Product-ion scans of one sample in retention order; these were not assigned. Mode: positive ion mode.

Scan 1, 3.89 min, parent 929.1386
strong (>30%): 644.006 308.125
medium (5-30%): 926.123 920.667 907.917 904.527 873.037 860.766 840.812 802.331 733.675 675.688 644.954 637.607 592.801 558.193 557.667 535.220 498.218 478.893 368.198 366.138 353.284 343.158 342.895 327.143 326.139 321.228 309.135 255.112 175.032 159.115 138.053 133.081 86.096 83.021

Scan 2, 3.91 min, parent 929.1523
strong (>30%): 644.005 309.132 308.128
medium (5-30%): 926.065 924.123 908.037 871.863 866.190 830.926 818.879 816.144 815.799 797.430 792.838 764.954 732.451 727.992 720.595 714.719 697.829 692.966 655.329 648.658 645.293 645.020 600.755 586.911 545.172 526.759 438.302 375.010 326.139 308.063 267.108 169.100 158.096

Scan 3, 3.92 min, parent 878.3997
strong (>30%): 308.126
medium (5-30%): 874.455 845.907 841.130 809.977 796.422 743.197 680.758 663.199 639.271 593.260 593.213 591.315 558.887 557.895 549.227 528.258 497.206 465.211 463.207 459.213 434.237 403.234 378.155 326.138 309.134 301.944 288.127 225.125 223.935 210.074 195.075 159.087 139.049 136.077 121.030

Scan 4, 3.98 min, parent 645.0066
strong (>30%): 626.952 580.921 559.832 549.151 527.261 499.940 494.753 471.805 463.773 440.921 390.873 380.852 375.151 345.339 317.189 309.170 300.998 212.985 190.050 133.082 132.109 80.948

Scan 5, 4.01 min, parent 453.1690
strong (>30%): 453.168
medium (5-30%): 417.356 402.019 392.848 389.125 385.745 362.847 349.166 344.941 340.970 331.066 323.286 288.942 263.030 240.859 209.075 194.939 131.981 97.065
weak (<5%): 414.305 390.298 380.920 304.806

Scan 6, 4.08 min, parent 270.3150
strong (>30%): 183.002 139.985

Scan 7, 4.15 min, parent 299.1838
strong (>30%): 299.184
medium (5-30%): 264.920 255.094 253.177 246.232 237.816 237.111 215.890
weak (<5%): 263.203

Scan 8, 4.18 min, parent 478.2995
strong (>30%): 478.294 338.279 337.274
medium (5-30%): 460.289 441.297 418.241 415.276 409.015 404.986 400.922 395.212 355.983 307.000 306.843 306.260 290.885 289.232 189.165 152.121 124.017

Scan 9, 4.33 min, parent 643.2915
strong (>30%): 641.331 641.261 639.421 623.098 603.165 600.861 571.121 564.076 552.941 552.775 551.712 549.703 521.164 510.064 503.116 498.749 495.838 473.722 463.223 458.138 454.724 428.297 402.261 392.779 385.283 382.822 380.853 367.260 361.232 339.298 331.177 286.989 284.021 283.010

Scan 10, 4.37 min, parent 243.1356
strong (>30%): 243.137
medium (5-30%): 227.088 187.080
weak (<5%): 115.961 109.082

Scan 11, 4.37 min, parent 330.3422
strong (>30%): 268.912 267.890 250.943 225.078 222.910 215.184 199.146 95.011 92.019

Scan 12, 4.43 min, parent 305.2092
strong (>30%): 305.208
medium (5-30%): 256.847 212.237 123.078
weak (<5%): 303.291 182.055

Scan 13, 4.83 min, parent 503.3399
strong (>30%): 503.336 501.311 319.223
medium (5-30%): 501.409 500.931 489.345 485.396 469.319 459.339 457.254 452.146 423.212 421.201 403.208 395.191 394.801 389.280 385.012 337.250 310.020 297.243 290.093 283.189 273.184 269.235 267.838 254.165 249.106 245.155 241.143 233.083 199.935 181.048 179.111 130.840 110.104

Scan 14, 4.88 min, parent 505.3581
strong (>30%): 503.336 439.188 283.195
medium (5-30%): 489.360 482.215 465.961 460.294 459.343 456.069 451.321 447.210 446.346 443.356 433.754 433.353 421.235 415.728 409.261 397.258 396.952 395.331 363.173 356.881 356.264 347.291 346.688 345.166 319.227 292.222 228.182 226.115 206.940 185.889 169.099 140.070 97.103

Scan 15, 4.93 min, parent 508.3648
strong (>30%): 505.351
medium (5-30%): 506.360 489.363 489.287 476.367 473.355 471.243 469.182 464.298 456.363 447.320 445.785 438.349 426.140 407.960 355.275 352.861 352.754 339.256 319.223 319.195 317.240 313.211 301.998 294.249 293.229 291.204 281.168 267.909 227.138 219.145 194.039 187.030 179.016 155.013 133.099

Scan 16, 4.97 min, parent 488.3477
strong (>30%): 488.345 486.330 485.319 449.356 347.280 333.273 299.256 277.212
medium (5-30%): 485.240 474.364 471.326 470.347 462.805 445.398 443.362 420.343 419.322 404.385 377.269 365.271 355.276 344.174 343.781 339.249 321.120 313.248 291.243 285.925 281.248 261.221 229.057 210.882 185.137 181.160 163.107 102.102

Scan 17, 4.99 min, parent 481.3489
strong (>30%): 481.344
medium (5-30%): 479.361 478.356 478.312 478.200 475.179 461.377 449.360 447.344 432.721 431.796 431.330 429.332 427.167 423.351 413.349 405.345 401.350 340.267 339.253 337.245 294.186 289.255 279.231 277.216 253.140 217.197 211.170 205.128 190.905 179.038 169.125 150.909 123.083
weak (<5%): 465.349 403.342

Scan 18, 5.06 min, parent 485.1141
strong (>30%): 485.112 171.139
medium (5-30%): 483.369 483.318 442.099 441.333 431.335 416.969 388.326 371.219 369.329 358.340 351.259 346.083 317.249 305.049 301.955 293.249 281.253 280.931 279.243 271.104 263.237 260.139 239.270 221.147 185.135 177.129 157.128 151.117 147.120 139.109 134.099 129.052 121.099 80.947

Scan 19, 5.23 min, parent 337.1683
strong (>30%): 337.167 241.080
medium (5-30%): 335.141 308.905 281.114 253.034 239.063 229.056 227.042 225.042 215.023 205.046 200.995 199.025 195.071 195.048 193.051 193.025 191.069 191.035 188.999 187.005 185.996 185.016 184.988 184.002 182.993 181.031 179.070 174.984 172.993 170.995 170.971 167.145 165.023 90.120

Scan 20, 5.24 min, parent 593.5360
strong (>30%): 593.529
medium (5-30%): 591.380 591.329 576.510 575.528 575.453 574.460 573.299 570.800 557.292 537.422 536.396 499.328 477.215 425.303 422.751 359.265 359.113 342.241 341.183 337.141 318.257 309.201 305.116 299.244 288.031 286.006 279.227 265.999 256.903 245.157 239.200 201.007 190.903 176.983 149.093

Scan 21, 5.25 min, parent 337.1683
strong (>30%): 337.168 335.232
medium (5-30%): 335.149 331.130 311.110 309.943 274.148 262.087 257.087 251.113 241.051 239.060 237.043 228.057 227.040 226.212 211.033 203.019 193.025 186.985 185.006 184.981 184.967 183.049 174.988 170.996 169.013 168.042 164.991 153.172 142.999 136.029 135.113 134.999 122.105 95.084

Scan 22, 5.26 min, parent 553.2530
strong (>30%): 553.257 551.630 550.631
medium (5-30%): 537.402 532.401 530.267 518.455 510.355 509.301 507.989 501.401 461.020 459.045 436.207 415.173 411.803 386.222 361.230 354.277 323.888 302.049 264.913 240.168 239.091 231.034 205.151 203.022 198.972 185.135 161.136 149.062 126.021 119.086 99.080 95.088 80.945

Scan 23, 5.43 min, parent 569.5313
strong (>30%): 569.532
medium (5-30%): 567.393 549.435 525.305 375.358 310.317 220.131
weak (<5%): 566.569 551.522 549.476 547.305 527.320 526.235 517.446 511.310 499.234 475.119 409.191 379.319 353.262 342.257 340.184 332.149 325.248 311.323 293.247 292.993 289.869 265.151 255.090 239.238 175.116 173.030 149.094 123.119 111.116

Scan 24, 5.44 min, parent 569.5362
strong (>30%): 569.533
medium (5-30%): 567.579 567.440 567.391 566.375 563.804 557.435 555.460 552.499 551.507 550.439 549.440 543.301 531.437 528.305 527.819 527.305 511.308 473.226 460.667 410.380 391.367 377.309 347.982 334.265 328.172 307.134 303.237 299.309 283.265 277.079 204.176 172.006 171.097 171.038 86.095

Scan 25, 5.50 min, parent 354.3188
strong (>30%): 331.304 313.290 77.007
medium (5-30%): 349.310 332.320 331.183 326.831 315.303 314.298 312.126 297.283 296.287 295.283 268.248 253.293 229.194 219.183 206.169 203.098 187.030 174.991 172.986 149.097 147.085 147.008 145.108 136.093 131.096 128.089 117.074 113.074 103.056 97.043 95.089 78.003 75.025

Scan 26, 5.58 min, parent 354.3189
strong (>30%): 354.321 332.316 331.305
medium (5-30%): 352.177 349.310 333.303 314.288 313.296 313.266 296.163 295.285 283.247 251.108 245.232 237.926 235.206 233.077 165.164 149.102 147.084 143.094 137.081 131.087 129.078 127.093 117.068 112.124 111.061 107.054 103.058 99.065 97.094 95.018 85.046 79.020 77.002

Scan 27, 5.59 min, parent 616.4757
strong (>30%): 337.235
medium (5-30%): 614.445 614.087 613.429 584.418 581.391 580.344 539.980 532.428 495.340 477.979 473.361 446.362 436.174 404.215 395.108 393.979 339.245 338.237 336.230 335.219 331.952 319.226 312.938 290.926 279.939 253.261 246.985 203.023 190.901 189.107 176.152 175.031 162.905 141.122 133.090

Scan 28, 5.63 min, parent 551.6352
strong (>30%): 551.635 307.124
medium (5-30%): 533.396 515.825 515.442 498.449 489.678 475.925 467.401 467.282 462.773 414.264 393.319 380.783 371.304 340.777 337.176 311.956 308.112 297.335 297.096 293.165 292.976 286.966 261.113 255.088 254.089 253.124 243.210 221.164 215.060 190.903 165.024 121.100 121.060 102.939

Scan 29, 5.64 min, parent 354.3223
strong (>30%): 332.306 331.304 313.295
medium (5-30%): 349.324 338.079 330.835 324.194 315.291 314.296 297.290 295.286 266.139 256.864 243.208 242.846 205.000 203.023 173.139 147.082 143.085 131.089 130.069 129.075 115.074 114.086 113.078 111.062 101.041 97.046 96.014 95.012 89.041 87.027 85.100 77.004 75.025

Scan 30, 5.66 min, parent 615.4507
strong (>30%): 615.457
medium (5-30%): 613.457 338.245 337.241 335.215
weak (<5%): 612.428 597.190 595.549 580.365 568.312 552.025 546.652 544.747 542.458 510.310 498.960 445.376 428.364 395.326 384.219 382.131 381.281 378.711 363.321 361.226 349.246 339.247 319.257 317.166 299.040 269.002 263.232 235.204 223.008 197.041 137.098

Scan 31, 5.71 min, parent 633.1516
strong (>30%): 633.152
medium (5-30%): 374.097 356.081 223.062
weak (<5%): 631.417 630.427 618.393 616.434 577.315 567.405 474.726 461.293 447.117 445.096 433.099 402.207 373.095 371.105 371.067 367.170 365.193 365.128 358.068 357.089 355.073 352.158 343.766 341.014 339.125 335.209 310.081 299.064 247.165 154.084 149.046 147.003

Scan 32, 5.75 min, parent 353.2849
strong (>30%): 353.285 331.305
medium (5-30%): 351.214 349.262 332.313 329.933 313.291 312.053 311.188 310.694 303.229 293.169 277.073 265.180 225.142 220.134 193.125 127.096 113.077 111.111 79.051

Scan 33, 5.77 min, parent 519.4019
strong (>30%): 519.401 517.386 239.162
medium (5-30%): 517.448 517.319 505.429 473.288 379.243 303.233 245.240 240.170 228.998 217.164
weak (<5%): 500.165 485.235 475.403 445.410 391.279 378.275 359.028 351.328 327.159 304.233 304.202 294.967 271.108 268.940 257.171 250.133 245.151 244.925 244.079 237.144 231.120 208.901 199.013

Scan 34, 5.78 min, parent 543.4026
strong (>30%): 543.405
medium (5-30%): 541.385 540.534 319.224 261.145 256.263 245.152
weak (<5%): 541.538 526.416 521.155 501.330 499.288 493.411 489.709 470.013 463.046 458.287 423.124 381.218 375.319 329.305 324.004 321.242 319.120 311.287 291.782 285.096 284.298 263.164 257.268 254.142 249.002 227.105 210.965 138.907 134.105

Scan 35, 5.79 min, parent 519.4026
strong (>30%): 519.404 239.161
medium (5-30%): 517.375 517.263 503.417 500.418 495.159 477.307 469.087 467.385 393.345 391.361 385.320 377.272 342.769 340.193 321.234 312.297 303.228 297.225 295.156 268.122 257.172 251.195 240.167 213.165 185.141 182.055 179.142 163.144 155.109 153.992 121.068 117.057 109.064 99.117

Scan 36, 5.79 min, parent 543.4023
strong (>30%): 543.399
medium (5-30%): 541.550 541.334 540.529 319.232 283.264 261.138 245.151 119.028
weak (<5%): 541.384 541.236 540.941 540.450 540.321 497.268 483.151 472.248 468.185 455.337 455.304 440.121 422.141 398.099 352.214 325.209 320.230 317.199 295.282 294.129 284.812 277.074 265.188 205.044 177.111 166.059 139.039

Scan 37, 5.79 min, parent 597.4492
strong (>30%): 597.446 595.432 577.479 559.469
medium (5-30%): 595.340 579.488 578.478 560.486 541.455 447.385 438.371 436.341 435.353 406.380 405.377 399.326 393.379 391.359 389.353 376.370 371.166 323.269 319.216 280.237 279.228 277.214 263.239 254.076 243.204 219.146 203.132 149.135 147.117 143.107 139.116 125.136

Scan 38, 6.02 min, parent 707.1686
strong (>30%): 707.168
medium (5-30%): 359.020 223.063
weak (<5%): 705.574 703.535 670.915 632.883 617.640 608.366 598.888 588.526 572.531 560.287 495.268 447.117 447.001 431.092 402.809 396.832 395.781 393.158 378.747 373.151 372.099 357.069 355.050 343.716 337.054 326.871 312.705 267.004 259.000 239.092 231.012 199.052 181.085

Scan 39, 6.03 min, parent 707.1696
strong (>30%): 707.165
medium (5-30%): 373.106
weak (<5%): 705.523 705.484 672.369 647.482 644.014 643.227 541.818 504.668 448.114 447.120 445.106 433.162 432.085 432.057 431.098 430.094 414.770 405.334 402.839 374.109 372.110 371.176 371.102 363.126 359.033 357.063 355.072 300.064 299.065 295.902 225.063 223.068 203.031 107.967

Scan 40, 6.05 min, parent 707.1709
strong (>30%): 707.166
medium (5-30%): 581.678 373.103 371.101 343.776
weak (<5%): 703.461 588.761 569.875 543.665 476.855 460.688 447.130 446.119 441.289 437.179 436.360 413.000 406.336 404.756 382.247 372.093 372.065 362.010 356.067 342.055 341.128 292.123 285.018 284.909 284.816 256.093 255.002 208.909 208.886 156.182 82.943

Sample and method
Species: Homo sapiens
MS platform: maXis
Preparation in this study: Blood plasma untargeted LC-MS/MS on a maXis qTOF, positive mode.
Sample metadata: treatment: probe drugs (omeprazole, dextromethorphan, caffeine, midazolam); material: blood plasma; clinical group: before antibiotics; time: 005 min after dosing; method: LC-MS/MS positive mode maXis
Dataset: INN - Drug Metabolism Blood
Tags: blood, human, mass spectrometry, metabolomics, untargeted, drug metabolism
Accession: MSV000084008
